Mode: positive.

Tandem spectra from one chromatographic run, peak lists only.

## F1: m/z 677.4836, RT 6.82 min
Mass: 90.061,192.063,227.122,233.143,283.168,286.917,297.052,310.213,345.196,351.286,353.225,354.280,366.214,376.208,376.995,416.237,423.069,438.286,455.016,489.744,496.331,509.311,588.336,598.965,600.878,613.886,639.433,641.408,643.428,659.370,673.911,674.360,674.558,675.371,675.412,677.481
RA: 2,3,2,2,4,2,3,2,2,2,2,2,2,2,2,2,2,2,3,2,3,3,2,2,2,2,2,2,2,2,2,2,2,2,2,100

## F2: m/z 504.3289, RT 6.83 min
Mass: 89.060,102.064,113.060,127.149,132.110,142.093,161.121,166.092,178.114,183.074,207.132,233.009,239.139,243.146,255.232,264.959,276.160,298.979,315.232,325.056,334.202,369.287,372.023,395.225,402.233,408.099,440.017,455.231,461.313,478.320,485.009,501.310,501.370,501.889,502.378,504.328
RA: 4,4,3,2,2,3,2,3,2,2,2,2,2,2,2,2,2,2,2,2,2,2,2,4,3,2,2,2,2,2,2,8,12,2,12,100

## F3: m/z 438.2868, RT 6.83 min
Mass: 83.082,89.060,97.100,104.080,127.149,133.088,173.000,173.122,177.114,196.128,197.221,199.122,203.072,219.126,235.148,241.152,243.153,252.172,265.223,275.195,279.168,287.719,330.181,372.236,377.324,393.844,403.327,410.253,421.358,435.201,435.783,436.710,438.289
RA: 2,2,6,3,4,7,3,4,8,3,4,4,2,2,4,2,3,4,4,4,6,3,4,3,2,2,4,2,4,3,2,4,100

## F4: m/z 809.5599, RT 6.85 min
Mass: 177.111,247.161,248.039,283.111,283.177,285.030,321.041,343.889,349.178,385.297,393.086,396.251,427.242,430.328,436.025,437.230,453.192,491.316,520.270,536.369,581.389,591.392,614.387,633.036,651.418,675.394,705.399,750.529,750.909,802.033,805.433,805.610,805.740,806.019,807.538,809.561
RA: 1,1,1,1,1,1,1,1,1,1,1,1,1,1,1,1,1,1,1,1,1,1,1,1,1,1,1,1,1,1,1,2,1,1,4,100

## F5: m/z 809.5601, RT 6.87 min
Mass: 107.095,309.216,481.590,623.425,628.527,644.033,791.519,805.507,805.603,807.500,807.563,809.559
RA: 1,1,1,1,1,1,1,1,1,1,1,100

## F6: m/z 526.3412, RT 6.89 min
Mass: 85.099,85.996,89.061,111.085,113.131,124.084,133.089,144.074,144.091,163.124,177.111,188.105,208.067,215.093,221.134,223.096,263.083,277.092,289.168,320.185,320.694,328.201,347.204,359.209,417.483,419.304,429.076,452.002,493.823,515.861,523.253,523.337,523.833,524.356,524.742,526.340
RA: 2,1,5,1,1,1,6,2,1,1,2,2,1,1,3,1,1,1,1,1,1,1,2,2,1,1,1,1,1,1,2,3,5,1,1,100

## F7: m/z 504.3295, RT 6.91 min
Mass: 87.042,89.058,90.064,133.085,143.087,144.076,149.134,155.095,166.098,175.106,177.112,213.020,221.136,243.157,286.208,298.168,309.195,333.151,374.759,395.737,407.291,463.746,492.822,493.351,493.554,501.372,501.818,502.369,502.815,504.328
RA: 1,5,2,3,2,1,1,2,2,1,2,1,2,2,1,2,1,1,1,3,1,1,1,2,1,12,7,8,2,100

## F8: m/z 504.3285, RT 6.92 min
Mass: 89.060,102.064,107.055,133.083,141.168,145.018,153.090,162.123,167.009,175.100,177.112,186.123,188.098,199.127,222.140,254.131,261.134,299.186,373.714,377.223,395.234,450.702,456.494,472.434,493.337,501.325,501.374,501.839,502.246,502.321,502.381,504.328
RA: 4,3,2,2,2,2,2,2,2,2,4,2,2,4,2,2,2,2,3,2,5,2,2,2,3,9,20,2,2,4,12,100

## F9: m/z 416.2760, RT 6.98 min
Mass: 85.100,89.061,90.066,93.070,114.050,133.087,145.055,153.126,155.100,173.111,175.103,177.114,199.124,208.134,213.025,245.075,271.119,277.098,279.088,311.301,313.205,321.089,326.685,331.217,332.220,355.073,369.743,371.220,373.215,391.769,399.339,413.269,413.769,414.266,414.322,416.276
RA: 2,8,2,2,2,9,2,2,2,2,2,10,2,2,2,2,2,2,2,2,3,2,2,4,3,2,2,2,2,3,3,2,10,6,3,100

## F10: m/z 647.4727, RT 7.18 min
Mass: 89.062,96.080,109.024,142.982,145.099,207.015,207.049,221.152,226.138,229.160,243.979,301.100,334.841,353.255,402.981,440.355,444.781,452.807,471.268,486.380,502.263,557.407,562.375,586.995,588.410,617.425,622.020,640.439,643.451,644.012,644.547,645.018,645.380,645.451,647.471
RA: 1,2,1,2,1,1,1,1,1,2,1,1,5,2,1,1,1,2,1,1,2,1,1,1,1,1,1,2,1,2,2,2,1,2,100

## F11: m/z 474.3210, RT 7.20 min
Mass: 97.991,133.089,152.063,183.208,189.168,226.050,227.235,252.051,268.967,273.109,307.105,332.295,351.713,367.801,373.213,407.304,428.267,430.293,471.351,471.799,472.273,472.331,472.509,474.315
RA: 9,9,11,17,11,6,8,6,6,7,17,6,7,6,7,7,8,15,32,11,9,15,5,100

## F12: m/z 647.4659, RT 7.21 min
Mass: 85.100,184.073,231.122,244.100,272.094,284.266,292.211,310.212,323.048,325.279,369.300,432.349,463.245,523.405,531.356,547.308,591.396,628.388,631.361,644.012,644.372,645.028,645.374,645.460,647.471
RA: 2,4,1,1,1,1,2,1,1,2,2,1,1,2,2,1,2,2,2,3,2,2,1,2,100

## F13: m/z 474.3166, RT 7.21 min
Mass: 99.127,117.086,133.093,145.103,153.006,163.110,179.041,199.091,215.092,269.151,307.248,311.197,313.279,353.309,368.313,369.258,389.208,394.242,397.279,413.298,415.275,417.253,437.345,450.256,454.367,457.422,471.281,471.321,471.364,472.182,472.367,472.409,474.318
RA: 5,5,11,5,5,9,6,5,4,7,7,6,5,5,5,5,4,6,5,4,4,6,5,4,8,6,4,14,28,5,13,5,100

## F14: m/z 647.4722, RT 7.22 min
Mass: 81.031,87.040,201.129,205.133,216.133,218.946,240.147,263.198,347.326,369.301,415.835,421.300,426.352,463.299,483.275,490.299,534.318,553.291,575.359,613.398,627.359,628.188,630.521,640.409,644.018,644.294,644.414,644.884,645.012,645.353,645.384,645.446,645.490,645.736,645.890,647.470
RA: 1,1,1,1,1,1,1,1,2,2,1,1,1,2,1,1,1,1,1,2,1,1,1,1,5,1,1,1,4,1,1,1,1,1,1,100

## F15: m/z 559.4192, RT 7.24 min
Mass: 89.057,107.071,147.104,157.064,170.204,173.085,183.204,219.139,227.189,232.135,243.006,251.068,266.207,281.221,282.978,285.290,297.072,317.144,373.220,377.329,381.310,396.972,403.062,443.259,455.217,513.250,523.331,556.383,556.434,556.849,557.233,557.405,557.447,559.421
RA: 2,1,2,1,1,2,2,2,1,2,2,2,3,1,1,1,1,1,2,1,2,2,1,1,1,2,2,2,2,2,1,2,1,100

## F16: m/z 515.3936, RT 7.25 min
Mass: 85.064,89.059,113.131,139.051,168.921,177.112,217.132,253.166,264.201,284.280,341.927,350.204,369.028,370.180,375.339,405.281,409.216,436.303,455.272,473.001,481.264,494.268,508.354,511.136,512.441,513.371,515.395
RA: 3,4,3,5,3,3,6,3,4,2,2,2,3,3,5,2,2,4,2,3,3,4,3,3,3,2,100

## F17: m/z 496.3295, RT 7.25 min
Mass: 89.038,103.076,121.103,133.088,147.098,171.070,213.218,221.060,228.251,254.935,272.262,279.108,295.106,297.171,315.296,320.262,330.290,387.354,393.210,437.184,452.259,454.304,465.348,473.237,496.331
RA: 6,6,5,8,6,6,5,6,10,4,6,4,4,7,6,7,5,6,4,5,4,5,4,11,100

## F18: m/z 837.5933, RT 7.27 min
Mass: 85.099,85.113,89.059,186.080,254.149,299.973,319.269,333.187,341.290,344.933,349.025,354.941,359.321,469.340,525.335,540.345,563.361,614.762,628.472,681.372,687.446,701.440,719.454,735.510,741.464,772.430,791.537,833.542,834.049,834.491,834.538,835.460,835.582,837.590
RA: 4,3,3,2,2,2,2,2,3,5,2,2,3,3,2,2,3,4,3,4,2,3,2,4,4,4,3,3,3,3,3,2,4,100

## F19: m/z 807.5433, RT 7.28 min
Mass: 184.074,251.235,277.222,281.195,283.263,305.069,363.192,389.227,412.766,418.294,479.307,503.268,529.024,547.371,551.297,587.391,590.848,625.509,632.432,643.014,657.093,667.277,679.045,687.516,723.447,723.525,776.429,798.784,803.374,803.455,804.018,804.531,805.029,805.519,807.545
RA: 3,2,2,3,2,2,3,2,2,2,2,2,2,2,2,2,2,3,3,3,4,2,2,2,3,3,3,2,3,2,3,2,3,2,100

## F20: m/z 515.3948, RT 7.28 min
Mass: 87.082,89.063,99.114,173.081,210.963,210.988,223.086,237.172,245.143,266.873,303.287,387.275,395.162,427.120,442.383,459.308,473.365,477.006,478.757,499.215,509.819,512.425,513.331,513.373,515.391
RA: 3,1,2,2,2,1,2,1,1,1,1,1,2,1,1,2,2,3,2,1,1,2,1,3,100

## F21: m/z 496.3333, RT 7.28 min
Mass: 85.100,89.064,99.116,103.074,114.140,121.082,124.083,125.145,127.143,132.111,133.086,141.167,162.108,172.975,177.111,184.205,213.030,213.159,221.132,235.159,257.246,271.259,279.267,444.974,449.099,485.293,493.331,493.407,494.327,494.564,496.328
RA: 17,6,9,6,6,6,11,6,6,5,14,6,11,8,7,6,5,7,6,7,9,6,9,5,5,7,18,8,6,5,100

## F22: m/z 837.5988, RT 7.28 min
Mass: 117.092,133.087,235.217,258.187,274.890,288.934,405.294,447.262,454.275,471.339,512.242,521.289,545.278,551.029,573.278,580.361,613.400,624.927,635.284,693.436,717.486,754.990,779.549,812.498,816.913,817.653,818.009,818.820,819.962,823.561,833.528,833.670,834.458,835.544,835.565,837.592
RA: 3,4,4,4,6,3,2,4,2,3,4,2,2,2,2,3,3,2,3,3,4,2,3,3,3,2,2,3,3,2,2,4,3,2,3,100

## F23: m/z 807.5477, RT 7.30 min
Mass: 127.021,158.966,174.949,184.075,209.044,252.958,284.218,351.286,355.002,382.196,403.315,418.874,420.746,436.219,447.230,473.284,508.329,513.076,521.070,551.351,631.457,650.429,710.289,711.019,718.004,736.810,751.456,758.340,768.475,771.435,791.560,803.647,804.513,805.567,805.951,807.541
RA: 3,3,3,3,4,3,5,2,3,3,3,2,2,3,3,3,3,3,2,2,3,2,2,2,3,2,2,2,5,3,2,3,8,6,3,100

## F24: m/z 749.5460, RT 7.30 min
Mass: 157.147,219.142,229.052,246.108,305.267,347.190,350.133,395.209,397.331,417.238,419.329,430.285,447.273,461.783,559.304,562.413,662.369,679.430,691.504,716.439,745.991,746.492,747.517,749.541
RA: 5,3,3,3,3,2,5,3,2,3,3,4,3,3,3,3,3,3,3,3,4,3,7,100

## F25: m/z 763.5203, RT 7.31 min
Mass: 156.976,161.139,185.074,200.893,216.979,235.151,283.272,293.216,323.182,337.013,419.384,434.141,437.088,462.107,507.288,507.333,508.278,605.543,630.387,668.959,675.470,730.973,745.274,759.500,760.470,760.998,761.047,761.399,761.491,761.555,761.911,761.966,763.522
RA: 2,2,1,2,2,1,3,2,2,2,2,1,2,1,4,2,5,1,2,2,2,2,2,2,4,1,1,1,4,4,2,1,100

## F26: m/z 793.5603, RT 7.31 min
Mass: 122.105,130.076,133.085,139.067,169.100,173.101,203.053,298.221,312.303,323.211,325.982,331.229,347.215,374.988,398.926,406.218,463.324,474.227,499.312,551.027,577.960,607.855,676.466,687.404,693.435,698.489,724.430,749.967,752.465,772.570,786.879,789.433,791.489,791.546,791.606,793.566
RA: 3,3,6,3,3,3,3,2,3,3,3,3,3,2,3,2,3,2,2,3,3,2,2,3,2,2,3,3,4,2,2,4,7,6,2,100

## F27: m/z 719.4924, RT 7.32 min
Mass: 80.056,183.206,184.074,189.013,223.881,285.283,301.162,311.166,335.171,340.202,349.185,351.434,358.879,447.247,463.267,464.259,468.866,470.325,483.359,545.991,627.157,659.408,667.417,673.457,697.503,716.213,716.456,716.559,716.719,716.954,717.309,717.416,717.467,717.574,717.921,719.493
RA: 1,1,1,1,1,1,1,1,1,1,1,1,1,1,2,2,1,1,1,1,1,1,1,1,1,1,1,1,1,1,1,1,2,1,1,100

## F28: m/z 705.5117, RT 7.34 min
Mass: 215.131,227.132,238.942,239.069,259.124,267.050,293.081,313.307,314.243,327.118,345.751,350.108,369.255,381.305,413.162,430.963,465.290,483.365,499.259,515.240,539.313,606.888,610.395,643.993,657.437,659.762,677.435,685.144,692.049,702.463,702.968,703.443,703.486,703.563,705.515
RA: 2,2,2,2,2,2,2,3,2,2,3,2,2,1,2,2,2,2,2,2,2,2,2,2,2,3,1,2,1,2,3,6,5,2,100

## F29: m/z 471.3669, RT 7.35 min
Mass: 85.102,86.105,175.155,198.930,235.125,288.934,312.300,320.210,349.238,351.194,351.225,356.163,359.044,398.124,447.265,451.385,457.303,468.334,469.309,469.383,471.364
RA: 2,2,4,1,3,2,1,2,1,3,2,2,1,2,2,3,2,2,5,2,100

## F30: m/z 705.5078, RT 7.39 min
Mass: 133.098,155.100,163.028,180.092,210.118,266.825,267.139,284.257,284.275,297.324,307.110,322.204,354.223,397.923,421.248,436.271,438.315,451.160,466.923,471.340,576.278,614.344,631.806,644.015,679.439,681.083,701.973,702.193,702.464,703.126,703.495,703.743,703.781,705.508
RA: 3,3,2,2,3,2,2,2,2,2,2,3,3,3,2,2,3,2,2,3,2,2,2,4,3,2,2,2,5,2,6,2,3,100

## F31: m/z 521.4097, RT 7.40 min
Mass: 89.059,103.078,133.084,137.135,139.086,167.114,169.101,191.080,198.970,221.121,225.915,226.039,239.100,282.925,283.265,284.267,285.274,294.210,327.201,329.242,359.210,363.309,381.257,391.323,401.304,403.358,464.729,489.261,489.731,498.046,501.295,503.382,518.338,518.431,518.848,519.349
RA: 8,5,4,9,4,7,4,6,5,6,5,5,4,4,100,37,8,4,4,5,4,5,8,5,5,4,4,4,6,4,5,4,38,5,22,20

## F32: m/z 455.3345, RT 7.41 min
Mass: 89.061,115.959,171.015,180.999,183.994,185.133,235.074,260.951,300.051,338.987,365.251,368.998,369.275,419.295,435.357,438.346,439.360,452.318,452.810,453.332,455.336
RA: 3,2,2,2,3,3,2,3,3,2,2,3,2,2,2,2,2,5,4,2,100

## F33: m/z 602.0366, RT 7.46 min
Mass: 91.075,107.069,131.106,151.042,155.067,177.113,180.978,187.133,188.104,197.017,210.118,231.067,254.142,311.296,312.310,339.183,365.256,402.209,473.329,475.950,508.396,516.807,534.306,555.316,566.284,567.272,567.573,574.874,581.760,584.433,590.185,595.034,598.900,599.393,600.038,602.039
RA: 5,6,5,6,5,5,5,7,6,7,11,10,19,21,5,8,10,8,6,6,8,6,8,5,6,6,7,7,8,7,6,7,13,16,12,100

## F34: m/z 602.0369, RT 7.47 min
Mass: 87.041,89.061,102.068,163.029,177.116,195.100,210.118,254.124,288.164,308.166,311.296,312.330,353.903,377.209,409.281,409.963,425.349,446.283,458.280,462.984,467.203,574.073,592.802,595.061,598.399,598.894,598.938,599.400,599.884,600.196,600.375,600.428,600.502,602.034
RA: 6,9,5,5,9,5,8,7,7,7,33,4,7,4,5,7,5,4,4,4,4,7,5,7,5,12,6,6,6,5,9,9,4,100

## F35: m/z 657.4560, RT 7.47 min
Mass: 117.091,175.126,179.113,183.210,216.134,233.072,243.178,246.956,287.016,295.177,323.246,333.172,335.252,375.195,379.206,413.233,420.289,436.319,469.231,481.348,488.373,517.368,543.390,617.379,631.381,632.046,639.516,643.031,654.406,657.449
RA: 5,6,6,4,5,4,6,4,4,5,5,4,5,4,4,4,6,4,5,4,4,6,5,6,6,7,11,5,6,100

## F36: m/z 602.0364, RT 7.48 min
Mass: 87.079,89.058,99.075,113.071,131.072,144.073,148.039,177.110,188.096,189.091,199.136,207.056,214.176,223.150,283.152,283.178,305.178,311.299,338.251,398.265,419.215,443.265,541.857,542.377,547.861,552.315,583.460,595.054,595.704,598.900,599.403,600.410,602.038
RA: 7,6,7,5,5,5,6,5,7,5,6,4,5,6,4,5,5,14,7,5,5,5,5,6,6,5,8,7,6,5,6,5,100

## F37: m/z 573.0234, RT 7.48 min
Mass: 85.092,115.963,121.095,133.086,177.019,177.112,221.154,235.785,301.971,311.181,311.297,312.305,313.274,331.303,366.280,378.208,409.306,418.977,441.366,456.160,492.211,550.405,559.072,565.353,565.700,569.415,569.777,569.883,570.324,570.398,571.331,571.404,571.522,573.021
RA: 9,10,10,16,10,13,11,9,8,13,20,15,9,9,8,10,13,9,8,8,14,10,12,7,12,19,11,26,8,14,8,24,16,100

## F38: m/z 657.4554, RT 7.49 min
Mass: 117.067,151.075,184.094,213.009,243.061,243.117,254.128,295.189,305.225,308.937,365.223,367.196,369.017,443.291,462.250,501.369,539.438,579.416,599.902,604.423,616.708,617.842,637.383,643.003,654.452,655.289,655.341,655.429,655.495,657.460
RA: 6,5,13,5,7,5,10,5,5,5,6,7,6,5,5,5,6,6,6,5,12,6,8,7,8,5,5,8,7,100

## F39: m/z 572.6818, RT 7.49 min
Mass: 85.102,124.081,131.065,133.081,151.088,166.097,175.087,188.101,192.936,209.107,267.264,277.124,311.301,322.244,398.932,492.060,497.267,540.973,569.384,569.467,569.882,570.378,570.411,570.875,572.688
RA: 4,5,7,5,5,4,5,4,5,5,4,5,12,4,4,5,4,4,28,7,33,21,23,5,100

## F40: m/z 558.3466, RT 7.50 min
Mass: 89.061,133.087,146.057,191.105,209.871,210.114,215.060,223.058,225.162,232.130,235.792,241.249,251.067,276.154,303.154,313.272,321.727,341.267,361.267,385.238,399.308,422.258,458.260,483.340,494.962,509.040,525.350,554.872,555.282,555.376,556.002,556.340,556.424,558.345
RA: 12,10,6,8,8,15,6,6,6,9,8,6,7,10,8,8,7,6,9,6,6,6,7,6,10,9,10,7,7,13,8,8,10,100
